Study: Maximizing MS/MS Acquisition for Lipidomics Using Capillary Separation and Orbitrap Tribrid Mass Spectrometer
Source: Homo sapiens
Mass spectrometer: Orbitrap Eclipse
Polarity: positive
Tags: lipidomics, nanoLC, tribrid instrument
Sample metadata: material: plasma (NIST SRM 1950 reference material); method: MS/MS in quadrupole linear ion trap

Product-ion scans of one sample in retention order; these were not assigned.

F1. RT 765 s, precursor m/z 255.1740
{"MZ": [237.1690, 213.0201, 209.1180, 199.1581, 195.1040, 185.0400, 181.1140, 171.1350, 167.1790, 158.9461, 157.0890, 151.1340, 149.1240, 143.1351, 142.1130, 139.0360, 136.9751, 135.0620, 125.0940, 123.1140, 120.9311, 111.1301, 109.1100, 106.9680, 105.1160, 98.9800, 97.0360, 95.1050, 85.0840, 83.0910, 81.0570, 71.0171, 69.0150, 66.8970, 57.0220, 54.9380],
 "rel": [0.461, 0.300, 0.104, 1.000, 0.556, 0.113, 0.190, 0.141, 0.118, 0.115, 0.385, 0.100, 0.122, 0.120, 0.189, 0.180, 0.134, 0.255, 0.131, 0.261, 0.160, 0.188, 0.334, 0.126, 0.151, 0.142, 0.250, 0.206, 0.132, 0.452, 0.287, 0.179, 0.410, 0.115, 0.632, 0.226]}

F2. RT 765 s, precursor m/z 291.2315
{"MZ": [273.2290, 255.1540, 245.2320, 231.1091, 213.0820, 207.1140, 197.0491, 181.0860, 175.1920, 164.9870, 164.0430, 151.0540, 149.0140, 123.1141, 121.0061, 109.0930, 107.0581, 104.9790, 97.0950, 95.0420, 89.0260, 85.0130, 83.1031, 81.0150, 57.0131],
 "rel": [0.101, 0.032, 0.037, 0.042, 0.046, 0.033, 0.456, 0.035, 0.069, 0.108, 0.048, 0.037, 0.057, 0.063, 1.000, 0.055, 0.038, 0.094, 0.031, 0.065, 0.043, 0.050, 0.035, 0.054, 0.138]}

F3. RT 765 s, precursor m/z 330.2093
{"MZ": [312.2560, 295.2140, 276.9960, 249.0720, 241.0701, 240.0341, 227.0950, 223.1400, 221.1310, 202.9411, 164.9320, 161.1221, 159.0120, 151.0661, 149.0260, 147.0180, 141.1721, 139.1540, 137.0231, 133.1190, 123.1150, 113.0991, 107.1391, 98.9980, 97.1200, 95.0310, 92.9560, 91.1210, 85.0600, 84.0290, 83.0571, 81.0390, 71.0191, 68.9930, 66.9650, 57.0070],
 "rel": [0.077, 0.211, 0.080, 0.074, 0.163, 0.060, 0.068, 0.193, 0.059, 0.062, 0.085, 0.067, 0.077, 0.058, 0.791, 0.083, 0.118, 0.068, 0.116, 0.088, 0.174, 0.158, 0.067, 0.299, 0.118, 0.232, 0.089, 1.000, 0.127, 0.083, 0.103, 0.170, 0.113, 0.141, 0.139, 0.148]}

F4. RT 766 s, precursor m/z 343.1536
{"MZ": [327.0180, 325.2140, 315.1580, 297.2791, 283.1130, 269.2510, 250.9730, 243.0611, 241.0130, 240.1830, 231.1090, 229.0601, 220.1421, 219.1350, 211.1710, 202.0110, 197.0071, 173.0241, 163.0401, 144.9980, 143.0920, 134.9930, 123.1140, 121.1130, 114.9681, 109.1400, 105.0670, 102.0941, 97.1131, 95.1131, 92.0451, 91.0930, 83.0740, 81.0600, 73.0120, 69.0240],
 "rel": [0.146, 0.197, 0.073, 0.078, 0.070, 0.065, 0.077, 0.069, 0.082, 0.883, 0.145, 0.060, 0.094, 0.094, 0.069, 0.087, 0.076, 0.071, 1.000, 0.068, 0.086, 0.065, 0.159, 0.095, 0.073, 0.073, 0.732, 0.058, 0.086, 0.074, 0.083, 0.322, 0.085, 0.072, 0.312, 0.081]}

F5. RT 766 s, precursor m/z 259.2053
{"MZ": [241.1581, 240.7631, 231.1600, 217.1740, 215.1980, 214.8570, 213.1721, 201.2470, 199.0990, 189.1660, 185.0290, 181.2221, 175.0610, 173.0870, 171.1471, 167.0000, 161.0510, 158.9720, 157.0630, 147.1140, 142.9271, 135.1810, 132.9630, 128.9770, 123.0861, 109.1120, 107.1281, 101.0930, 99.0700, 95.1280, 85.0190, 81.0730, 57.0260, 54.9770, 44.9250, 42.9181],
 "rel": [0.746, 0.266, 0.620, 0.628, 0.377, 0.204, 0.307, 0.416, 0.618, 0.373, 0.593, 0.286, 0.936, 1.000, 0.288, 0.286, 0.423, 0.621, 0.527, 0.362, 0.315, 0.279, 0.519, 0.592, 0.516, 0.201, 0.349, 0.436, 0.282, 0.264, 0.221, 0.317, 0.485, 0.523, 0.213, 0.249]}

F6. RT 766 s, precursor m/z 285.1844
{"MZ": [268.9831, 267.0830, 239.0831, 225.1150, 215.9140, 213.0100, 203.2410, 202.0730, 200.9350, 187.0191, 161.0250, 159.9330, 145.0360, 144.0980, 143.0650, 142.0750, 133.0901, 125.0520, 123.0240, 121.0320, 113.0691, 109.1080, 104.9660, 99.0530, 94.9311, 88.0890, 85.0600, 84.0661, 83.0270, 81.0500, 70.9990, 68.9460, 66.9790, 62.9470, 56.9880, 54.9310],
 "rel": [0.671, 0.640, 0.280, 0.346, 0.471, 0.230, 0.252, 0.213, 0.232, 0.306, 0.384, 0.697, 0.365, 0.568, 0.780, 0.712, 0.245, 0.237, 0.508, 0.214, 0.309, 0.297, 0.256, 1.000, 0.418, 0.534, 0.475, 0.675, 0.316, 0.378, 0.259, 0.305, 0.259, 0.284, 0.540, 0.560]}

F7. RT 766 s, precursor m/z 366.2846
{"MZ": [351.7281, 349.3300, 348.3240, 338.2660, 331.2350, 325.8860, 307.0020, 305.9940, 285.0870, 284.3260, 276.9821, 274.9840, 250.2630, 232.9411, 225.0931, 205.0730, 202.9421, 201.9970, 193.1080, 184.1220, 171.1230, 157.0800, 135.1070, 134.0860, 115.0820, 106.0590, 100.9580, 88.0961, 84.9670, 82.9460, 81.1150, 74.0911, 70.9860, 68.9530, 58.9230, 56.9740],
 "rel": [0.539, 0.508, 0.814, 0.334, 0.321, 0.279, 0.407, 0.522, 0.313, 0.662, 0.559, 0.333, 0.295, 0.360, 0.273, 0.431, 0.288, 0.304, 0.339, 0.302, 0.299, 0.457, 0.301, 0.537, 0.462, 0.298, 1.000, 0.402, 0.472, 0.318, 0.290, 0.323, 0.288, 0.335, 0.697, 0.771]}

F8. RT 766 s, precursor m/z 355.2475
{"MZ": [337.1220, 319.2041, 309.1770, 299.0670, 293.2940, 284.9930, 281.1510, 268.8800, 267.1691, 249.1010, 221.0481, 207.0860, 185.0890, 173.0900, 165.0061, 162.9860, 161.0091, 159.0930, 157.1770, 148.9731, 147.0860, 145.0630, 135.0830, 132.9661, 123.0360, 119.1251, 103.1390, 97.1131, 95.1340, 91.0031, 87.0920, 85.0760, 83.1031, 81.0670, 72.9881, 57.0010],
 "rel": [0.074, 0.039, 0.031, 0.032, 0.035, 1.000, 0.035, 0.158, 0.052, 0.042, 0.044, 0.061, 0.120, 0.133, 0.034, 0.032, 0.065, 0.064, 0.096, 0.044, 0.062, 0.115, 0.148, 0.051, 0.038, 0.393, 0.067, 0.042, 0.059, 0.579, 0.052, 0.040, 0.030, 0.039, 0.547, 0.093]}

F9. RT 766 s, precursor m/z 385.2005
{"MZ": [331.0850, 275.0310, 231.1340, 226.9971, 175.0000, 119.1450, 101.0561, 83.0170],
 "rel": [1.000, 0.126, 0.076, 0.053, 0.203, 0.040, 0.031, 0.062]}

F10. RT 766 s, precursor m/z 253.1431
{"MZ": [235.1090, 225.2790, 211.0480, 207.0080, 197.1420, 193.1600, 179.0461, 155.0551, 153.1360, 151.0590, 147.0140, 141.0401, 137.1340, 135.0611, 133.1040, 123.0471, 121.0440, 119.0070, 111.0500, 109.0820, 105.0300, 98.9640, 96.9940, 95.0001, 93.0950, 89.0021, 85.0601, 83.0340, 81.0910, 78.9910, 71.0110, 68.9861, 66.9750, 59.0701, 56.9720, 55.0171],
 "rel": [1.000, 0.061, 0.062, 0.163, 0.530, 0.098, 0.184, 0.074, 0.073, 0.132, 0.094, 0.366, 0.132, 0.094, 0.117, 0.285, 0.123, 0.108, 0.107, 0.373, 0.073, 0.420, 0.187, 0.436, 0.091, 0.111, 0.195, 0.214, 0.414, 0.083, 0.166, 0.312, 0.192, 0.077, 0.527, 0.184]}

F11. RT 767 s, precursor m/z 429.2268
{"MZ": [359.0210, 341.0011, 208.9730, 204.9641, 204.1241, 203.1450, 185.0680, 166.9601, 149.0240, 140.1050, 139.0860, 135.0271, 133.1411, 129.0330, 119.0820, 98.9761, 90.9961, 72.9691],
 "rel": [0.395, 0.060, 0.059, 0.033, 0.143, 0.145, 0.032, 0.053, 0.115, 0.036, 0.052, 0.042, 1.000, 0.033, 0.715, 0.226, 0.096, 0.097]}

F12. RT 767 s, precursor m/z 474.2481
{"MZ": [458.1390, 457.1570, 188.9571, 136.0631, 135.0240, 129.0110, 123.1670, 120.0250, 119.0851, 111.1041, 68.9400, 59.9730],
 "rel": [0.073, 0.047, 0.044, 0.045, 0.066, 0.038, 0.048, 0.553, 1.000, 0.046, 0.035, 0.038]}

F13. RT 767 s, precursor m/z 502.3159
{"MZ": [485.4430, 485.0420, 484.3210, 467.2370, 466.0310, 449.9820, 442.2210, 441.1220, 415.3860, 415.0660, 398.3461, 336.1460, 325.8820, 313.1750, 281.2040, 267.2951, 246.0911, 243.9211, 215.2400, 210.1581, 199.2211, 162.9221, 159.0950, 148.8600, 135.0130, 132.8920, 119.0380, 115.1330, 95.0350, 91.1210, 84.9670, 82.9900, 81.0480, 74.0981, 71.0820, 59.9180],
 "rel": [0.033, 0.032, 0.046, 0.040, 0.037, 0.052, 0.045, 0.066, 0.032, 0.064, 0.031, 0.032, 0.038, 0.042, 0.046, 0.035, 0.030, 0.032, 0.035, 0.110, 0.046, 0.048, 0.045, 0.034, 0.128, 0.100, 1.000, 0.043, 0.035, 0.052, 0.031, 0.046, 0.067, 0.033, 0.057, 0.031]}

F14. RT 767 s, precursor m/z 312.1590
{"MZ": [295.0481, 277.2130, 267.1610, 249.0550, 240.0630, 239.0790, 228.0090, 227.0640, 226.0030, 225.0300, 222.1181, 221.1310, 198.9941, 197.0251, 193.0790, 168.9951, 165.0961, 164.1510, 161.0531, 148.9040, 140.9821, 136.8591, 132.9660, 123.0900, 121.1531, 113.1380, 112.0831, 111.0380, 91.0770, 85.0480, 83.0420, 81.0500, 72.9451, 68.9790, 59.0280, 57.0050],
 "rel": [0.110, 0.098, 0.121, 0.177, 0.729, 0.380, 0.083, 1.000, 0.280, 0.302, 0.613, 0.372, 0.134, 0.198, 0.075, 0.222, 0.106, 0.129, 0.059, 0.073, 0.094, 0.055, 0.057, 0.071, 0.081, 0.057, 0.464, 0.129, 0.113, 0.090, 0.062, 0.095, 0.135, 0.153, 0.080, 0.254]}

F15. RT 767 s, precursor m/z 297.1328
{"MZ": [283.8240, 282.0290, 280.6910, 280.2270, 263.0240, 262.2680, 242.1000, 239.8541, 228.2530, 227.9530, 227.0800, 226.7510, 226.1360, 216.9861, 202.1460, 182.0231, 137.1820, 133.9991, 133.0901, 123.0450, 119.1270, 111.8670, 111.0180, 109.0890, 107.9631, 99.1270, 98.0800, 96.1140, 95.0831, 93.0130, 90.9460, 84.0660, 81.0500, 70.9760, 56.9550, 54.9460],
 "rel": [0.144, 0.176, 0.095, 0.440, 0.081, 0.120, 0.084, 0.083, 0.092, 0.191, 0.173, 0.161, 0.111, 0.089, 0.083, 0.110, 0.082, 1.000, 0.942, 0.129, 0.116, 0.076, 0.087, 0.105, 0.086, 0.227, 0.074, 0.103, 0.158, 0.109, 0.146, 0.122, 0.136, 0.093, 0.249, 0.174]}

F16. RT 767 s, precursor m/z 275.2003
{"MZ": [257.1450, 247.0880, 233.0750, 229.1451, 197.0620, 191.0291, 175.0080, 165.0150, 161.1180, 159.0311, 149.0481, 121.0430, 109.0910, 105.0560, 95.1040, 85.0340, 83.0360, 80.9880, 71.0240, 56.9990],
 "rel": [0.199, 0.050, 0.049, 0.062, 0.402, 0.042, 0.120, 0.040, 0.050, 0.036, 0.055, 0.062, 0.050, 1.000, 0.065, 0.063, 0.034, 0.041, 0.047, 0.051]}

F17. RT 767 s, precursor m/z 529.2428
{"MZ": [488.2810, 459.3911, 369.3380, 184.0420, 132.8770, 123.0640, 120.0340, 119.0230, 116.1170, 102.0881, 88.0260, 73.9270],
 "rel": [0.034, 0.042, 0.057, 0.034, 0.032, 0.063, 0.378, 1.000, 0.098, 0.091, 0.060, 0.047]}

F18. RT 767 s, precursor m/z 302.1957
{"MZ": [285.2710, 284.7120, 261.0020, 257.0630, 243.1380, 229.2000, 215.0790, 214.1290, 203.0561, 201.9790, 189.0151, 175.1280, 165.0270, 164.1010, 161.1521, 159.0780, 149.1740, 147.0701, 144.9720, 135.1260, 133.0260, 123.0270, 121.0240, 109.0850, 107.0740, 105.0591, 102.0520, 100.0360, 99.0240, 95.1000, 85.1141, 81.0390, 70.9771, 58.0440, 56.9950, 54.8951],
 "rel": [0.864, 0.246, 0.407, 0.461, 0.368, 0.297, 0.385, 0.331, 0.235, 0.314, 0.205, 0.359, 0.922, 0.207, 0.369, 0.338, 0.222, 0.310, 0.283, 0.198, 0.363, 0.419, 0.321, 0.279, 0.369, 0.555, 0.419, 0.749, 1.000, 0.445, 0.365, 0.526, 0.207, 0.236, 0.332, 0.318]}

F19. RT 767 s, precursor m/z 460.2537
{"MZ": [443.1740, 300.1780, 299.0331, 246.2240, 240.0950, 239.1171, 225.9881, 225.0000, 167.0690, 148.9890, 135.0370, 123.0380, 119.0861],
 "rel": [0.034, 0.032, 0.036, 0.060, 0.032, 0.036, 0.045, 0.051, 0.030, 0.038, 0.108, 0.036, 1.000]}

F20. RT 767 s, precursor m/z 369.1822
{"MZ": [351.1931, 327.0510, 313.1990, 299.0660, 283.0880, 280.9910, 257.0591, 225.0461, 166.9561, 148.9680, 90.9741, 85.0240, 83.0540, 72.9611, 56.9850],
 "rel": [0.049, 0.303, 0.146, 0.978, 0.057, 0.230, 0.040, 0.071, 0.858, 1.000, 0.064, 0.035, 0.126, 0.075, 0.040]}

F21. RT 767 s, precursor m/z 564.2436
{"MZ": [547.3780, 546.1771, 482.5150, 294.1860, 293.0271, 268.0830, 135.0371, 134.0450, 133.0720, 119.9980, 119.0831, 118.0810, 106.0360, 105.1070, 104.0190, 101.0650, 90.9520, 84.9380],
 "rel": [0.051, 0.054, 0.052, 0.127, 0.069, 0.067, 0.096, 0.229, 0.158, 0.090, 1.000, 0.203, 0.156, 0.072, 0.082, 0.043, 0.053, 0.049]}

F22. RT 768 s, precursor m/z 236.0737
{"MZ": [221.0700, 219.1130, 218.0831, 180.0211, 179.0750, 176.0511, 157.9910, 140.9910, 107.0211, 106.0751, 105.0851, 104.0360, 95.0681, 92.0280, 91.0371, 77.0551, 58.9870, 58.0290, 56.9740, 55.9710],
 "rel": [0.039, 1.000, 0.033, 0.355, 0.100, 0.031, 0.040, 0.639, 0.042, 0.077, 0.175, 0.082, 0.556, 0.198, 0.218, 0.108, 0.045, 0.114, 0.381, 0.053]}

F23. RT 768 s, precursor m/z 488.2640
{"MZ": [415.1750, 327.2680, 281.1990, 135.0260, 129.0580, 119.0350, 74.1060],
 "rel": [0.066, 0.049, 0.044, 0.229, 0.044, 1.000, 0.552]}

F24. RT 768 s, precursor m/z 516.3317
{"MZ": [499.1970, 485.0921, 450.7371, 445.9260, 416.1860, 407.0141, 385.9001, 379.3781, 378.9580, 298.2640, 295.2900, 293.0171, 285.0170, 284.1360, 239.0701, 226.9870, 225.0761, 221.0780, 216.0981, 202.9090, 202.0800, 167.0021, 135.0220, 133.1090, 123.0220, 120.9500, 120.0151, 119.1231, 103.1141, 102.0940, 95.0330, 86.0030, 85.1120, 81.0601],
 "rel": [0.035, 0.046, 0.079, 0.088, 0.040, 0.030, 0.031, 0.039, 0.045, 0.037, 0.053, 0.033, 0.041, 0.053, 0.098, 0.048, 0.116, 0.104, 0.091, 0.038, 0.154, 0.034, 0.064, 0.035, 0.123, 0.042, 0.165, 0.377, 0.241, 1.000, 0.039, 0.060, 0.102, 0.049]}

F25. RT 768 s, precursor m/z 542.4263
{"MZ": [524.1650, 507.4600, 497.4770, 483.3290, 482.5330, 453.0960, 450.3581, 429.9680, 363.9060, 362.3521, 328.1270, 327.1591, 319.2371, 298.2050, 284.9691, 283.0451, 239.1040, 229.2410, 216.2141, 195.0650, 193.1530, 185.1150, 184.1410, 183.8020, 177.1470, 151.0501, 133.0320, 123.0770, 121.0961, 110.9781, 107.0350, 101.0630, 89.1171, 85.0601, 71.0191, 69.0020],
 "rel": [0.128, 0.125, 0.110, 0.194, 0.132, 0.129, 0.101, 0.108, 0.132, 0.135, 0.306, 0.941, 0.115, 0.126, 0.143, 0.395, 0.292, 0.220, 0.377, 0.428, 0.197, 0.173, 0.215, 0.259, 0.475, 0.205, 1.000, 0.369, 0.151, 0.193, 0.112, 0.247, 0.835, 0.164, 0.111, 0.133]}

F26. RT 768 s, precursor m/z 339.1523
{"MZ": [321.1080, 311.1230, 293.2730, 283.1421, 279.1600, 265.2210, 227.2021, 224.8600, 221.0480, 204.9880, 191.0600, 189.0320, 179.9420, 167.1001, 164.8080, 163.0250, 149.1230, 145.0251, 138.0620, 135.0880, 133.0880, 125.0010, 123.1111, 121.0500, 119.0950, 111.0191, 108.9660, 97.1060, 95.0541, 85.0240, 83.0680, 81.0280, 73.0131, 71.0211, 69.0120, 56.9841],
 "rel": [1.000, 0.069, 0.047, 0.264, 0.143, 0.060, 0.050, 0.056, 0.329, 0.146, 0.076, 0.106, 0.174, 0.049, 0.051, 0.053, 0.054, 0.054, 0.055, 0.047, 0.397, 0.057, 0.178, 0.086, 0.066, 0.077, 0.085, 0.075, 0.143, 0.109, 0.059, 0.067, 0.057, 0.091, 0.090, 0.105]}

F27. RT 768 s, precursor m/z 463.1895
{"MZ": [446.0360, 445.0720, 430.0570, 407.0610, 403.3371, 359.9861, 359.0060, 351.1291, 342.0251, 340.9000, 329.0140, 325.8871, 287.2140, 227.0521, 225.9701, 225.0310, 223.2120, 217.1030, 205.1790, 191.0880, 168.0080, 167.0120, 150.0190, 148.9640, 123.0490, 92.0240, 90.9571, 74.0361, 73.0141],
 "rel": [0.071, 0.071, 0.561, 0.076, 0.035, 1.000, 0.404, 0.074, 0.271, 0.088, 0.045, 0.046, 0.032, 0.034, 0.041, 0.034, 0.040, 0.037, 0.041, 0.043, 0.032, 0.122, 0.066, 0.111, 0.033, 0.044, 0.134, 0.051, 0.202]}

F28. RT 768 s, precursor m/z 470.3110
{"MZ": [470.3091, 452.1701, 442.2690, 435.2320, 417.2200, 416.2870, 410.2081, 370.4390, 370.0271, 335.0730, 329.2860, 328.8511, 326.7180, 321.9800, 289.1970, 285.6991, 216.1000, 184.0240, 177.0030, 168.9460, 156.0790, 148.8590, 142.0930, 141.0770, 137.0630, 132.9891, 123.1340, 102.0280, 100.0610, 98.9441, 89.0620, 86.9800, 86.0890, 82.9900, 81.0730, 70.9860],
 "rel": [1.000, 0.064, 0.033, 0.051, 0.052, 0.030, 0.029, 0.089, 0.121, 0.028, 0.032, 0.040, 0.037, 0.042, 0.027, 0.035, 0.028, 0.052, 0.041, 0.033, 0.169, 0.033, 0.140, 0.042, 0.045, 0.047, 0.038, 0.052, 0.117, 0.043, 0.077, 0.121, 0.034, 0.028, 0.034, 0.037]}

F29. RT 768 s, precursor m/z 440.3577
{"MZ": [425.9370, 423.1710, 422.2120, 387.2960, 369.0910, 340.7360, 326.7601, 303.8580, 283.1700, 255.1681, 254.0941, 250.1481, 245.0931, 239.0451, 226.1991, 184.0800, 176.8650, 173.1220, 134.0510, 132.9720, 123.1010, 120.9821, 120.0171, 119.0551, 115.0530, 111.0610, 109.0631, 104.1261, 100.0230, 95.0580, 89.0090, 86.0410, 85.0620, 71.0301, 58.9050, 56.9561],
 "rel": [0.114, 0.088, 0.250, 0.118, 0.058, 0.054, 0.068, 0.059, 0.165, 0.051, 0.052, 0.081, 0.058, 0.072, 0.069, 0.664, 0.109, 0.065, 0.072, 0.525, 0.096, 0.083, 0.355, 1.000, 0.095, 0.096, 0.068, 0.582, 0.107, 0.091, 0.608, 0.064, 0.300, 0.194, 0.059, 0.090]}

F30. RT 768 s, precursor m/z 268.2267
{"MZ": [250.0940, 233.1101, 226.0690, 224.0131, 222.0930, 211.0831, 208.0321, 198.1870, 195.0651, 193.9960, 191.0921, 186.1370, 179.9570, 177.0010, 165.9450, 155.9921, 151.9220, 142.0790, 122.9010, 122.0760, 121.1630, 113.9421, 110.1210, 109.0310, 98.9361, 96.0540, 95.0840, 83.0460, 80.9980, 73.0940, 71.0860, 69.0190, 58.9000, 58.0720, 56.9490, 54.9440],
 "rel": [0.655, 0.248, 0.390, 0.309, 0.321, 0.187, 0.271, 0.265, 0.387, 0.232, 0.403, 0.193, 0.345, 1.000, 0.223, 0.317, 0.350, 0.194, 0.207, 0.263, 0.680, 0.190, 0.542, 0.269, 0.236, 0.279, 0.250, 0.371, 0.269, 0.241, 0.316, 0.570, 0.500, 0.356, 0.972, 0.571]}
